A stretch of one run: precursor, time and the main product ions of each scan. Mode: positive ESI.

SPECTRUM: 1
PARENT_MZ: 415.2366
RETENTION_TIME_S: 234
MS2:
72.086: 0.20
107.053: 0.21
137.063: 0.74
149.063: 0.11
179.073: 0.14
220.137: 1.00
221.136: 0.11
237.163: 0.60
250.147: 0.75
251.151: 0.17
267.173: 0.61
377.284: 0.13
395.292: 0.13
413.252: 0.29

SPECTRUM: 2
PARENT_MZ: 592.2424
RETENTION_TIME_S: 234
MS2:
126.024: 0.19
209.135: 1.00
210.139: 0.19
301.111: 0.18
315.213: 0.15
333.222: 0.76
334.228: 0.30
343.169: 0.18
351.234: 0.54
352.237: 0.19
458.233: 0.23
459.240: 0.11
476.248: 0.71
477.251: 0.23

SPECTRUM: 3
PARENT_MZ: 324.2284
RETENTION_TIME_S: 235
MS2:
86.101: 0.38
91.059: 0.28
93.074: 0.15
105.075: 0.59
119.090: 0.25
131.090: 0.52
132.105: 0.19
133.105: 1.00
147.121: 0.43
149.100: 0.43
151.079: 0.17
151.116: 0.19
175.115: 0.26
193.125: 0.25

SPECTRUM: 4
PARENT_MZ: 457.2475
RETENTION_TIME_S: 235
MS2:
107.053: 0.17
110.076: 0.06
116.075: 0.06
125.110: 0.06
126.096: 0.31
143.122: 0.14
144.106: 0.34
206.121: 1.00
207.125: 0.14
291.173: 0.20
292.157: 0.19
293.157: 0.05
309.183: 0.53
310.189: 0.08

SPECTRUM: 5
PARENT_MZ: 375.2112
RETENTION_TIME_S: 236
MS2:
86.101: 0.03
95.091: 0.03
109.105: 0.02
121.108: 0.03
133.105: 0.03
137.062: 0.03
144.086: 0.03
159.123: 0.02
210.130: 0.03
245.138: 0.03
273.161: 0.04
303.181: 1.00
304.183: 0.09
317.194: 0.03

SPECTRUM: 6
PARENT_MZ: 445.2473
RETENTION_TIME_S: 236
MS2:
72.086: 0.06
137.063: 0.67
138.067: 0.06
151.080: 0.01
179.074: 0.14
180.077: 0.01
206.121: 0.03
249.162: 0.02
250.147: 1.00
251.150: 0.17
252.152: 0.01
267.173: 0.70
268.176: 0.10
295.206: 0.01

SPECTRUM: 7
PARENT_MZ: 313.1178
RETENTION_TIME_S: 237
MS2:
105.048: 0.09
107.053: 1.00
120.086: 0.09
145.067: 0.19
147.051: 0.09
173.062: 0.20
219.081: 0.10
221.101: 0.20
231.083: 0.39
249.094: 0.41
259.080: 0.20
260.087: 0.12
277.088: 0.67
295.096: 0.23

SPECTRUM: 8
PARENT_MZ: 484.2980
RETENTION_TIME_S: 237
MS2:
110.076: 0.23
156.081: 0.34
180.105: 0.13
206.121: 0.55
207.123: 0.09
277.194: 0.13
318.220: 0.28
319.206: 0.08
336.230: 0.33
384.218: 0.08
438.299: 0.26
466.295: 0.07
482.284: 0.18
484.303: 1.00

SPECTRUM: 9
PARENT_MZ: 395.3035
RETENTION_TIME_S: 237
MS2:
72.087: 0.26
86.100: 0.24
120.085: 0.59
121.089: 0.23
147.084: 0.20
163.079: 0.20
187.147: 0.21
243.176: 0.26
253.162: 0.22
271.171: 0.32
342.246: 0.62
359.271: 0.76
360.261: 0.35
377.281: 1.00

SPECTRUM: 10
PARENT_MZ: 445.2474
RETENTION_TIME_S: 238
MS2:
72.086: 0.08
114.095: 0.01
122.040: 0.01
137.063: 0.77
138.067: 0.07
179.074: 0.14
180.078: 0.02
206.121: 0.02
249.163: 0.02
250.147: 1.00
251.150: 0.17
252.153: 0.01
267.173: 0.66
268.176: 0.10

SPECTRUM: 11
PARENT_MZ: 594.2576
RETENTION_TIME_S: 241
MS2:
126.026: 0.21
208.067: 0.27
227.146: 0.15
253.162: 0.12
317.229: 0.12
335.240: 0.84
336.242: 0.23
352.160: 0.08
353.250: 0.22
460.254: 0.64
461.257: 0.21
478.264: 1.00
479.268: 0.34
480.265: 0.09

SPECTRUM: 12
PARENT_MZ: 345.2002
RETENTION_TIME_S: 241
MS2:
105.077: 0.01
107.053: 0.01
130.070: 0.02
131.073: 0.01
137.063: 0.01
145.103: 0.01
161.064: 0.01
215.128: 0.01
225.094: 0.02
253.087: 0.02
273.170: 1.00
274.174: 0.12
275.176: 0.02
285.115: 0.04

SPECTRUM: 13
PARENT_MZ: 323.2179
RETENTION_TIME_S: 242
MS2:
59.058: 0.10
85.071: 0.10
103.080: 0.32
124.078: 0.09
130.071: 0.10
131.075: 1.00
133.106: 0.10
138.094: 0.18
149.083: 0.11
151.080: 0.09
160.082: 0.09
161.133: 0.09
164.076: 0.12
195.089: 0.11

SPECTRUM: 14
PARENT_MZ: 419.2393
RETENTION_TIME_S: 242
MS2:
105.037: 0.03
116.077: 0.04
120.088: 0.03
121.069: 0.04
135.083: 0.03
167.073: 0.24
173.063: 0.03
180.106: 0.04
181.053: 0.05
240.165: 0.03
347.206: 1.00
348.211: 0.16
349.214: 0.03
361.221: 0.05

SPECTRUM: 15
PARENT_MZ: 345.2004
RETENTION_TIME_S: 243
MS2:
215.129: 0.02
267.209: 0.01
273.170: 1.00
274.174: 0.11
275.175: 0.01

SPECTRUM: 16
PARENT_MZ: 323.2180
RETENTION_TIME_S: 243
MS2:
103.079: 0.36
105.073: 0.07
121.105: 0.08
131.074: 1.00
133.104: 0.06
136.080: 0.07
148.080: 0.13
149.085: 0.10
150.090: 0.07
167.092: 0.07
168.096: 0.06
194.084: 0.07
195.088: 0.09
196.091: 0.10

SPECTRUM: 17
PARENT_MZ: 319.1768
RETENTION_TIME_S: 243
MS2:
106.070: 0.06
124.080: 0.06
134.064: 0.18
135.070: 0.08
136.080: 0.04
148.079: 1.00
149.085: 0.13
166.090: 0.66
167.092: 0.05
176.074: 0.18
194.085: 0.62
195.089: 0.06
231.152: 0.03
259.147: 0.06

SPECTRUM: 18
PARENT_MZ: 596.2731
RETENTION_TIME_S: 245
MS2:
126.026: 0.13
199.151: 0.05
208.067: 0.12
209.135: 0.05
213.167: 0.05
227.146: 0.12
227.182: 0.05
319.244: 0.14
337.255: 0.46
338.258: 0.12
462.269: 1.00
463.272: 0.29
464.271: 0.08
480.280: 0.08

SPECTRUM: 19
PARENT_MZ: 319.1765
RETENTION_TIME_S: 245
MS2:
105.075: 0.10
107.089: 0.11
119.089: 0.13
131.075: 0.26
134.063: 0.17
135.074: 0.15
145.105: 0.14
148.080: 1.00
149.083: 0.10
150.095: 0.08
166.090: 0.86
176.075: 0.18
194.084: 0.78
259.148: 0.08

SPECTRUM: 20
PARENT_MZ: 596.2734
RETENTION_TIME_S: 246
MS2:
126.026: 0.17
199.152: 0.05
208.067: 0.12
209.136: 0.06
213.167: 0.06
227.146: 0.13
227.183: 0.05
319.245: 0.15
337.255: 0.48
338.259: 0.12
462.269: 1.00
463.273: 0.31
464.270: 0.08
480.280: 0.08

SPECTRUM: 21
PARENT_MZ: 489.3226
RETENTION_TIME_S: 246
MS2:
86.101: 0.40
116.075: 0.27
120.085: 0.54
121.088: 0.06
175.122: 0.03
184.077: 0.03
229.158: 0.19
230.162: 0.03
233.168: 1.00
234.173: 0.19
261.163: 0.51
262.167: 0.09
345.149: 0.03
487.353: 0.04

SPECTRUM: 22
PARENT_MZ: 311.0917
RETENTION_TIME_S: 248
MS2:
92.054: 0.18
108.049: 0.35
110.065: 0.03
141.057: 0.03
154.065: 0.10
155.072: 0.09
156.015: 0.40
156.081: 1.00
157.017: 0.03
157.083: 0.06
173.063: 0.06
218.027: 0.07
230.082: 0.04
245.106: 0.13

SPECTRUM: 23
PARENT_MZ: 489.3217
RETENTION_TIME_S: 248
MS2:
86.101: 0.25
116.075: 0.24
120.085: 0.53
121.089: 0.06
138.095: 0.03
168.070: 0.06
229.158: 0.16
233.168: 1.00
234.172: 0.22
261.162: 0.43
262.166: 0.08
345.145: 0.10
349.141: 0.05
487.348: 0.07

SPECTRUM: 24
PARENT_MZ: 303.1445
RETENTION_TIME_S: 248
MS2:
107.088: 0.09
124.080: 0.11
146.064: 0.47
180.104: 0.24
200.096: 0.08
212.109: 0.11
215.082: 0.10
229.101: 0.09
229.137: 0.56
242.109: 0.09
243.115: 0.14
257.131: 1.00
258.138: 0.14
285.126: 0.12

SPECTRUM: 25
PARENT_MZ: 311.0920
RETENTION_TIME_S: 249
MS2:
92.054: 0.22
108.048: 0.38
110.065: 0.03
127.054: 0.04
141.057: 0.04
154.065: 0.11
155.073: 0.08
156.015: 0.37
156.081: 1.00
157.083: 0.06
173.062: 0.08
218.026: 0.08
230.083: 0.04
245.106: 0.10

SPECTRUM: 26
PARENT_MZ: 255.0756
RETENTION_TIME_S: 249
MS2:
91.058: 0.18
107.055: 0.11
128.065: 0.09
129.075: 0.08
137.028: 0.56
145.032: 0.10
153.074: 0.22
171.083: 0.10
181.068: 0.43
199.079: 1.00
200.086: 0.17
209.065: 0.08
227.073: 0.53
237.057: 0.26

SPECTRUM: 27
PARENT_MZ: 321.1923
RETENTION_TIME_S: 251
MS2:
83.091: 0.17
108.085: 0.80
126.095: 0.34
136.080: 0.89
148.080: 0.19
150.095: 1.00
166.089: 0.10
168.105: 0.78
178.090: 0.55
194.083: 0.19
196.101: 0.39
233.168: 0.13
261.162: 0.09
275.179: 0.11

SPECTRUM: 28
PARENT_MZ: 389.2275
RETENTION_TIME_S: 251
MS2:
93.075: 0.02
125.101: 0.02
135.084: 0.02
137.099: 0.02
161.100: 0.01
211.150: 0.01
259.156: 0.01
271.097: 0.02
313.110: 0.06
317.196: 1.00
318.198: 0.15
319.202: 0.02
344.117: 0.03
371.260: 0.02

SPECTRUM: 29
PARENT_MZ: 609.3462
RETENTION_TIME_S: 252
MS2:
343.167: 0.15
344.175: 0.21
358.153: 0.09
359.162: 1.00
360.168: 0.28
462.271: 0.20
466.236: 0.49
467.240: 0.29
468.250: 0.76
469.255: 0.18
484.246: 0.08
485.254: 0.17
591.317: 0.18
593.333: 0.36

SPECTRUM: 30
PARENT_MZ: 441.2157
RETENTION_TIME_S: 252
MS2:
117.037: 0.04
124.043: 0.02
145.032: 0.34
146.035: 0.03
149.064: 0.04
177.058: 1.00
178.061: 0.11
248.130: 0.02
265.157: 0.08
266.161: 0.02

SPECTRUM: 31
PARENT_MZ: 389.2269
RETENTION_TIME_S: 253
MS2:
109.107: 0.03
121.105: 0.04
130.069: 0.06
137.064: 0.03
161.063: 0.04
202.036: 0.04
225.091: 0.03
253.088: 0.09
285.115: 0.11
311.093: 0.03
317.196: 1.00
318.200: 0.15
331.212: 0.11
344.116: 0.04

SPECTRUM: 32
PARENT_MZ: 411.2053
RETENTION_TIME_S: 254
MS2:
117.037: 0.05
119.053: 0.04
145.032: 0.39
146.035: 0.04
147.048: 0.47
148.051: 0.05
149.062: 0.05
177.058: 1.00
178.061: 0.11
218.120: 0.04
235.147: 0.08
236.151: 0.01
248.131: 0.02
265.157: 0.07

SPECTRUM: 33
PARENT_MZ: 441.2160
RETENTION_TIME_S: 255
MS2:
116.074: 0.04
117.035: 0.04
124.046: 0.04
131.055: 0.06
137.062: 0.04
145.032: 0.30
146.035: 0.06
149.064: 0.04
177.058: 1.00
178.062: 0.12
180.106: 0.04
206.122: 0.05
248.129: 0.04
265.158: 0.10

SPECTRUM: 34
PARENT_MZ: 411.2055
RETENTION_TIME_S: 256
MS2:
117.037: 0.05
119.053: 0.04
145.032: 0.40
146.035: 0.04
147.048: 0.51
148.052: 0.05
149.063: 0.06
177.058: 1.00
178.062: 0.13
179.062: 0.01
218.120: 0.04
235.147: 0.08
248.130: 0.02
265.157: 0.05

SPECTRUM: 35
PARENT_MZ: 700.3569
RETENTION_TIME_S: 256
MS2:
301.157: 0.13
303.173: 0.07
322.180: 0.07
408.160: 0.08
450.171: 1.00
451.177: 0.88
452.180: 0.22
453.180: 0.08
573.237: 0.22
574.246: 0.16
575.253: 0.43
576.262: 0.38
577.265: 0.16
698.323: 0.71

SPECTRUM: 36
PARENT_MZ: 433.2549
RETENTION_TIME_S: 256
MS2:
137.063: 0.02
180.105: 0.02
229.081: 0.02
247.089: 0.03
263.083: 0.02
290.215: 0.02
303.178: 0.02
333.177: 0.02
353.245: 0.04
361.221: 1.00
362.225: 0.24
363.228: 0.04
369.198: 0.02
375.235: 0.02

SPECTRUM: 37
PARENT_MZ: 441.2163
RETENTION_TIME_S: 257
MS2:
117.037: 0.04
145.032: 0.33
146.036: 0.03
149.063: 0.04
177.058: 1.00
178.062: 0.11
179.063: 0.01
248.131: 0.02
265.157: 0.10
266.161: 0.01

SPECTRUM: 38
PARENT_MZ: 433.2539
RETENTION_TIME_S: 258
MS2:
107.089: 0.04
120.071: 0.07
124.044: 0.03
177.059: 0.03
181.051: 0.04
229.080: 0.04
244.140: 0.03
247.090: 0.07
351.185: 0.05
361.222: 1.00
362.228: 0.19
363.230: 0.03
369.194: 0.08
375.236: 0.06

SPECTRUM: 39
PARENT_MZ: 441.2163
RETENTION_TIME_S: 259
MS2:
117.037: 0.04
145.032: 0.34
146.035: 0.03
149.063: 0.04
177.058: 1.00
178.061: 0.12
248.131: 0.02
265.157: 0.08
266.160: 0.01

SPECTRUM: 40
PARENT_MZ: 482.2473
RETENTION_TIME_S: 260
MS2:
86.100: 0.14
110.075: 0.15
112.080: 0.08
124.116: 0.10
156.079: 0.28
169.136: 0.20
181.137: 0.60
209.133: 0.15
225.163: 1.00
226.167: 0.10
253.157: 0.17
279.173: 0.15
325.155: 0.07
480.298: 0.13

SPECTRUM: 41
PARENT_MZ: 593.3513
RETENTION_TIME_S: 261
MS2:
271.147: 0.01
285.162: 0.01
343.167: 0.90
344.174: 1.00
345.178: 0.23
346.180: 0.02
466.235: 0.04
467.242: 0.04
468.250: 0.26
469.257: 0.22
470.261: 0.06
591.318: 0.11

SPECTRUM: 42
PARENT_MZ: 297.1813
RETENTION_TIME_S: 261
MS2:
110.065: 0.26
124.079: 0.57
125.087: 0.21
126.095: 0.38
136.078: 0.34
164.073: 0.31
211.125: 0.34
212.133: 0.18
225.141: 0.24
269.130: 0.25
271.146: 0.24
283.146: 0.26
285.162: 1.00
286.166: 0.18

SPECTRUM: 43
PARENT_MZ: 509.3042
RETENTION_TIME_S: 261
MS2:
85.034: 0.22
126.027: 0.41
144.106: 0.23
180.105: 0.97
255.174: 0.72
259.192: 0.38
330.178: 0.21
337.179: 0.28
343.171: 0.23
379.227: 0.22
384.276: 1.00
385.141: 0.31
471.287: 0.38
489.296: 0.26

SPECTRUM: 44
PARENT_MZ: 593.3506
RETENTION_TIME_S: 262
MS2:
343.167: 1.00
344.174: 0.65
345.179: 0.17
346.182: 0.02
466.235: 0.06
467.242: 0.06
468.250: 0.13
469.257: 0.11
470.266: 0.14
471.268: 0.03
591.319: 0.19

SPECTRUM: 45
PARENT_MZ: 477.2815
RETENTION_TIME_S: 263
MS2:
86.100: 0.04
109.069: 0.03
110.076: 0.03
137.061: 0.03
156.081: 0.07
180.107: 0.08
193.091: 0.03
321.129: 0.03
351.189: 0.03
353.115: 0.03
405.247: 1.00
406.250: 0.24
407.256: 0.03
419.263: 0.03

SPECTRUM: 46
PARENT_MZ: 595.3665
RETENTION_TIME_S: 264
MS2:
126.095: 0.03
166.090: 0.03
343.168: 0.53
344.174: 1.00
345.182: 0.62
346.185: 0.12
467.239: 0.02
468.251: 0.20
469.258: 0.16
470.267: 0.80
471.270: 0.24
472.273: 0.03
592.322: 0.05
593.335: 0.36

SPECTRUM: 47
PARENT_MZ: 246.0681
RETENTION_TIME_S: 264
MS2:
145.067: 0.02
154.069: 0.03
159.030: 0.04
166.069: 0.06
167.078: 0.03
182.064: 0.15
183.068: 0.02
194.063: 0.07
195.070: 0.02
212.074: 0.05
213.082: 0.03
228.051: 1.00
229.054: 0.12
230.050: 0.03

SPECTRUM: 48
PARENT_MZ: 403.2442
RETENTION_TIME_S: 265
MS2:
246.114: 0.02
273.168: 0.01
283.063: 0.02
331.212: 1.00
332.215: 0.16
333.216: 0.02
401.292: 0.01

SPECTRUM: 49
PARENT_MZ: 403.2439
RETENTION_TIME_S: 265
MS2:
273.170: 0.02
283.063: 0.01
331.212: 1.00
332.215: 0.16
333.217: 0.02

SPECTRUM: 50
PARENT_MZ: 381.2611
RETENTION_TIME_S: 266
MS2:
95.089: 0.12
103.080: 0.35
109.105: 0.07
119.089: 0.14
123.083: 0.09
129.074: 0.07
131.074: 1.00
143.090: 0.07
159.086: 0.07
185.097: 0.07
185.135: 0.15
213.132: 0.17
231.140: 0.14
283.173: 0.07

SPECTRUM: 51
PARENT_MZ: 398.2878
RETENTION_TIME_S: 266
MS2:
72.087: 0.04
103.079: 0.25
117.094: 0.05
131.074: 1.00
132.078: 0.09
133.106: 0.05
157.105: 0.04
175.078: 0.04
189.115: 0.04
273.188: 0.04
331.211: 0.31
361.289: 0.06
363.301: 0.06
364.285: 0.06

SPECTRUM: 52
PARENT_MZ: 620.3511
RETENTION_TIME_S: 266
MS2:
206.121: 0.68
277.193: 0.46
373.177: 0.24
454.272: 0.45
455.266: 0.17
464.220: 0.10
465.227: 0.11
466.235: 1.00
467.241: 0.56
468.251: 0.33
472.282: 0.43
473.285: 0.14
540.007: 0.16
591.319: 0.37

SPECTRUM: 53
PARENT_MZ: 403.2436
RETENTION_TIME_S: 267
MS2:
273.170: 0.02
283.063: 0.01
331.212: 1.00
332.215: 0.16
333.218: 0.02

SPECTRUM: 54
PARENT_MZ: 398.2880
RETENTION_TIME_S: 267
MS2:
59.055: 0.05
85.070: 0.03
95.090: 0.02
103.080: 0.21
117.095: 0.06
131.075: 1.00
132.077: 0.07
147.121: 0.03
175.137: 0.04
189.117: 0.02
331.212: 0.29
364.287: 0.04
381.253: 0.02
381.315: 0.02

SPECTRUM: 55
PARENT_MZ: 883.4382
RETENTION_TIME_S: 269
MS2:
250.147: 0.08
267.173: 0.05
315.137: 0.12
323.094: 0.65
324.097: 0.13
422.161: 0.12
439.188: 0.47
440.191: 0.12
493.199: 0.10
589.256: 0.21
590.258: 0.07
617.250: 1.00
618.254: 0.42
619.256: 0.09

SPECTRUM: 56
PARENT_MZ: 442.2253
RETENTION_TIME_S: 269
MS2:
137.064: 1.00
138.068: 0.09
145.034: 0.09
177.059: 0.40
179.073: 0.10
201.058: 0.15
250.147: 0.40
267.174: 0.22
291.070: 0.12
323.093: 0.61
324.098: 0.19
353.251: 0.07
422.162: 0.18
439.189: 0.19

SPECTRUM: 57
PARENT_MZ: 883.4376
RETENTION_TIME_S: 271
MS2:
250.147: 0.08
315.137: 0.18
323.094: 0.67
324.098: 0.15
422.161: 0.16
437.172: 0.08
439.188: 0.55
440.191: 0.15
493.197: 0.11
589.255: 0.18
615.234: 0.08
617.250: 1.00
618.253: 0.41
619.255: 0.09

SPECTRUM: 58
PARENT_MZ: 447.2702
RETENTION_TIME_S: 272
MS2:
95.090: 0.03
110.075: 0.03
121.106: 0.02
124.080: 0.08
136.066: 0.02
140.110: 0.06
156.078: 0.03
159.121: 0.03
171.122: 0.03
177.059: 0.02
253.196: 0.04
287.166: 0.04
375.238: 1.00
376.241: 0.22

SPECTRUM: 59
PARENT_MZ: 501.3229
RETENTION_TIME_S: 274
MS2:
86.101: 0.09
98.101: 0.32
99.104: 0.03
116.074: 0.20
132.084: 0.14
134.100: 0.17
217.173: 0.48
218.177: 0.09
229.158: 0.09
245.167: 1.00
246.171: 0.21
273.162: 0.54
274.166: 0.12
498.320: 0.02

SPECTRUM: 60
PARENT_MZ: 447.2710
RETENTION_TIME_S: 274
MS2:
124.080: 0.05
133.105: 0.02
136.066: 0.06
140.111: 0.05
145.103: 0.03
147.120: 0.03
159.122: 0.03
253.198: 0.03
260.039: 0.04
271.205: 0.03
351.185: 0.03
375.238: 1.00
376.242: 0.22
377.241: 0.03

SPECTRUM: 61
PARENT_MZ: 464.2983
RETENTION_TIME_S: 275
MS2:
86.101: 0.21
112.080: 0.13
126.025: 0.12
160.082: 0.17
169.137: 0.17
181.137: 0.56
192.105: 0.10
201.166: 0.12
209.134: 0.12
225.163: 1.00
226.166: 0.11
253.159: 0.23
273.165: 0.16
279.174: 0.20

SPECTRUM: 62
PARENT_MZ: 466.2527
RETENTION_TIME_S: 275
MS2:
86.100: 0.21
112.080: 0.23
124.116: 0.15
126.026: 0.10
160.082: 0.15
169.137: 0.22
181.137: 0.47
209.130: 0.09
225.163: 1.00
226.166: 0.17
253.157: 0.14
273.166: 0.12
279.172: 0.19
464.282: 0.09

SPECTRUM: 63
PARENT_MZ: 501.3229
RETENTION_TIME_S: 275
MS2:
86.099: 0.08
98.100: 0.26
116.074: 0.18
132.085: 0.09
134.098: 0.20
217.172: 0.54
218.175: 0.13
229.155: 0.12
245.168: 1.00
246.171: 0.26
273.162: 0.49
274.168: 0.14
498.318: 0.14
499.316: 0.10

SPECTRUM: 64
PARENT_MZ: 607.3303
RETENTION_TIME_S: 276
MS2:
124.080: 0.07
164.075: 0.02
180.105: 1.00
181.109: 0.10
182.083: 0.05
301.158: 0.02
303.173: 0.60
304.176: 0.11
313.180: 0.02
315.135: 0.03
317.150: 0.05
347.162: 0.02
482.231: 0.04
483.233: 0.02

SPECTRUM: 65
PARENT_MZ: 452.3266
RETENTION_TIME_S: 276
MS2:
110.075: 1.00
133.104: 0.17
145.103: 0.18
156.080: 0.88
159.121: 0.24
177.058: 0.25
180.106: 0.38
211.150: 0.17
253.197: 0.17
271.208: 0.20
283.202: 0.35
337.215: 0.19
397.311: 0.42
406.308: 0.71

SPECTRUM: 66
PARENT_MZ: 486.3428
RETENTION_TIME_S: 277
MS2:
110.075: 0.07
131.074: 0.33
156.080: 0.09
271.145: 0.10
299.140: 0.07
331.168: 0.34
332.173: 0.07
351.234: 0.07
359.162: 1.00
360.163: 0.19
369.245: 0.23
370.249: 0.07
419.261: 0.23
483.327: 0.08

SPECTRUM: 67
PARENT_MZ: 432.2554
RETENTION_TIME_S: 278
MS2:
109.105: 0.08
119.091: 0.09
137.063: 0.21
145.105: 0.09
151.116: 0.10
160.047: 0.19
228.050: 0.95
229.058: 1.00
230.062: 0.11
293.216: 0.09
304.124: 0.10
308.151: 0.09
413.307: 0.13
414.233: 0.12

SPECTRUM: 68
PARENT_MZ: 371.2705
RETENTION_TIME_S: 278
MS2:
95.090: 0.24
107.091: 0.26
131.091: 0.27
133.106: 0.30
135.121: 0.25
145.104: 0.42
147.120: 0.30
159.121: 0.70
173.135: 0.25
211.153: 0.29
335.239: 0.32
353.251: 1.00
355.267: 0.31
369.241: 0.25

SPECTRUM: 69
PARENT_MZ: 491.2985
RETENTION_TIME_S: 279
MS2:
149.100: 0.15
180.105: 0.15
204.069: 0.12
287.169: 0.12
353.248: 0.13
354.255: 0.29
367.133: 0.34
368.138: 0.21
369.145: 0.13
371.259: 0.30
372.263: 1.00
373.267: 0.23
419.264: 0.52
420.266: 0.11

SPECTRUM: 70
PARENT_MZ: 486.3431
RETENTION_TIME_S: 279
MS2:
145.105: 0.02
159.121: 0.03
229.163: 0.02
243.178: 0.02
245.157: 0.04
259.171: 0.05
331.166: 0.03
335.239: 0.10
353.249: 0.35
354.254: 0.08
359.162: 0.07
371.260: 1.00
372.264: 0.20
373.267: 0.03

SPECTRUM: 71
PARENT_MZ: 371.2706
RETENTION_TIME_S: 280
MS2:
119.090: 0.23
145.106: 0.42
147.120: 0.23
157.105: 0.28
159.121: 0.54
197.137: 0.25
211.151: 0.25
237.167: 0.23
245.157: 0.25
252.190: 0.26
259.173: 0.41
335.239: 0.23
353.250: 1.00
354.254: 0.24

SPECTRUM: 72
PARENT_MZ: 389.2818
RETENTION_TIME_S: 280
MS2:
133.105: 0.19
145.105: 0.31
157.104: 0.17
159.121: 0.35
171.120: 0.17
197.135: 0.16
211.152: 0.16
245.156: 0.17
252.191: 0.17
259.172: 0.27
353.250: 0.75
354.254: 0.18
371.262: 1.00
372.263: 0.22

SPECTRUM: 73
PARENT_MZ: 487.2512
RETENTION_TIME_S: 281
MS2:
145.104: 0.03
159.120: 0.03
211.152: 0.02
229.160: 0.03
245.156: 0.04
259.171: 0.06
283.209: 0.03
335.240: 0.10
353.250: 0.35
354.253: 0.10
359.162: 0.03
371.260: 1.00
372.264: 0.27
373.267: 0.03

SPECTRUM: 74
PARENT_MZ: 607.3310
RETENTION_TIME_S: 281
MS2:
124.080: 0.06
133.090: 0.03
164.074: 0.04
180.105: 1.00
181.109: 0.10
182.085: 0.08
287.143: 0.03
303.173: 0.48
304.176: 0.10
357.183: 0.10
358.189: 0.10
482.232: 0.09
483.273: 0.02
605.333: 0.02

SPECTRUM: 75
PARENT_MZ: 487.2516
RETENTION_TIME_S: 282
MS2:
145.104: 0.03
159.119: 0.04
180.106: 0.05
182.084: 0.06
245.157: 0.05
259.173: 0.05
295.168: 0.03
335.239: 0.10
336.243: 0.03
353.250: 0.39
354.253: 0.09
359.165: 0.04
371.261: 1.00
372.264: 0.27

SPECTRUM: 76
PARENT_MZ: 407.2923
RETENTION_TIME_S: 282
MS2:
107.092: 0.21
145.106: 0.21
147.120: 0.24
197.136: 0.25
199.152: 0.28
213.167: 0.50
227.148: 0.20
271.100: 0.34
281.082: 0.26
313.109: 1.00
325.256: 0.42
353.250: 0.73
355.121: 0.33
371.261: 0.51

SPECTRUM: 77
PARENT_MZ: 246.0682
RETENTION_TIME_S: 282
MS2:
158.063: 0.50
159.029: 0.22
159.070: 0.16
160.080: 0.24
169.055: 0.55
170.062: 0.15
171.072: 0.15
174.041: 0.21
195.072: 0.21
202.035: 1.00
203.043: 0.48
204.048: 0.35
216.051: 0.20
228.052: 0.39

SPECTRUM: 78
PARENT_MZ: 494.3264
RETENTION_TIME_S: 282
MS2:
165.059: 0.23
186.152: 0.29
245.157: 0.83
258.189: 0.83
259.192: 0.23
277.219: 0.31
287.168: 1.00
304.194: 0.34
312.199: 0.77
313.194: 0.27
330.209: 0.42
376.215: 0.24
412.287: 0.24
491.283: 0.23

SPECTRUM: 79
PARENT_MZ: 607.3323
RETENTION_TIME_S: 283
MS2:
124.080: 0.05
164.075: 0.03
180.106: 1.00
181.109: 0.10
182.085: 0.08
287.142: 0.04
303.173: 0.44
304.177: 0.08
315.139: 0.02
347.163: 0.03
482.231: 0.11
483.236: 0.04
484.244: 0.03
484.277: 0.02

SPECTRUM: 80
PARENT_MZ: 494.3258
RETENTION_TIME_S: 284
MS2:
136.079: 0.20
159.121: 0.16
180.106: 0.23
204.068: 0.28
245.156: 0.25
258.189: 0.25
287.167: 0.40
312.198: 1.00
313.191: 0.40
314.188: 0.16
330.208: 0.55
331.084: 0.24
376.213: 0.29
412.288: 0.21

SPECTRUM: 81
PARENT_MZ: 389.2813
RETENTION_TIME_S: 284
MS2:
107.090: 0.30
119.089: 0.24
135.120: 0.25
145.105: 0.34
147.120: 0.46
159.120: 0.35
161.135: 0.30
193.124: 0.24
227.146: 0.23
245.156: 0.29
337.257: 0.24
353.250: 0.46
355.266: 1.00
371.259: 0.44

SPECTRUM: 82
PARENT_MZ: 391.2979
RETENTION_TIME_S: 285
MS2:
107.090: 0.15
119.089: 0.19
133.104: 0.18
135.121: 0.16
145.104: 0.22
147.120: 0.40
159.120: 0.21
161.136: 0.17
193.126: 0.18
213.167: 0.17
309.261: 0.19
337.256: 0.20
355.265: 1.00
356.268: 0.19

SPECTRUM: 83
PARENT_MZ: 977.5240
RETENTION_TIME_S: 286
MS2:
355.266: 0.49
356.268: 0.12
357.273: 0.02
371.260: 0.02
373.276: 1.00
374.279: 0.26
375.282: 0.04
391.286: 0.03
781.562: 0.07
782.565: 0.04

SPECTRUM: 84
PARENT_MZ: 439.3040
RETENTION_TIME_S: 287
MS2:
85.034: 0.44
103.080: 0.14
123.048: 0.83
131.074: 1.00
132.078: 0.10
137.062: 0.15
144.106: 0.13
163.080: 0.22
249.189: 0.21
277.183: 0.91
278.183: 0.12
379.214: 0.14
419.244: 0.24
437.259: 0.12

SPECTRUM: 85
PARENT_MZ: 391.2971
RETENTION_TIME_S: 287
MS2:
107.090: 0.21
121.105: 0.14
131.090: 0.13
133.106: 0.19
145.105: 0.21
147.121: 0.28
159.120: 0.28
161.135: 0.24
193.125: 0.15
199.151: 0.17
213.167: 0.26
337.255: 0.30
355.265: 1.00
356.268: 0.20

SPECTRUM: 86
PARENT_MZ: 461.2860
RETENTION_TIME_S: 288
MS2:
140.074: 0.01
331.212: 0.02
389.253: 1.00
390.257: 0.23
391.259: 0.03

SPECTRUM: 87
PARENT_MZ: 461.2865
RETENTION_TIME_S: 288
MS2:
331.212: 0.02
389.253: 1.00
390.256: 0.22
391.259: 0.03

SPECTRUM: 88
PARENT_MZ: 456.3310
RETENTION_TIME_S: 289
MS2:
59.056: 0.03
85.069: 0.02
103.080: 0.20
104.082: 0.02
117.094: 0.06
131.074: 1.00
132.078: 0.07
175.136: 0.04
189.116: 0.06
333.174: 0.02
351.185: 0.04
369.194: 0.02
389.253: 0.74
454.328: 0.03

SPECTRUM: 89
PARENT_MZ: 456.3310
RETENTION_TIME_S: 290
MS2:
59.057: 0.02
85.071: 0.03
103.080: 0.22
110.074: 0.01
117.096: 0.05
131.074: 1.00
132.077: 0.08
175.137: 0.03
180.105: 0.02
189.116: 0.04
309.089: 0.03
351.185: 0.06
369.196: 0.04
389.253: 0.77

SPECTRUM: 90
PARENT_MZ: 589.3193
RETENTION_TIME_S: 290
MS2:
299.141: 0.22
300.145: 0.03
346.193: 0.05
348.209: 0.11
392.200: 0.07
405.209: 0.03
406.214: 0.10
421.238: 0.12
422.240: 0.04
447.217: 0.04
464.220: 0.59
465.226: 0.51
466.235: 1.00
467.239: 0.22

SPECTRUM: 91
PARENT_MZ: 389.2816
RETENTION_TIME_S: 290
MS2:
133.104: 0.19
145.105: 0.20
147.122: 0.22
157.106: 0.19
159.121: 0.28
199.151: 0.25
227.145: 0.27
229.162: 0.25
245.157: 0.19
259.171: 0.20
335.239: 0.50
353.250: 1.00
354.253: 0.21
371.262: 0.65

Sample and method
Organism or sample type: Mus musculus
Mass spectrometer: impact
Run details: time: day 28 post-infection; latitude and longitude as deposited: 32.84 N, 117.26 W; extract: 50% methanol; material: feces; method: LC-MS C18 positive ESI, maXis Impact; health: Chagas disease (infected); treatment: Trypanosoma cruzi infection (CL+Luc); infection phase: post
Repository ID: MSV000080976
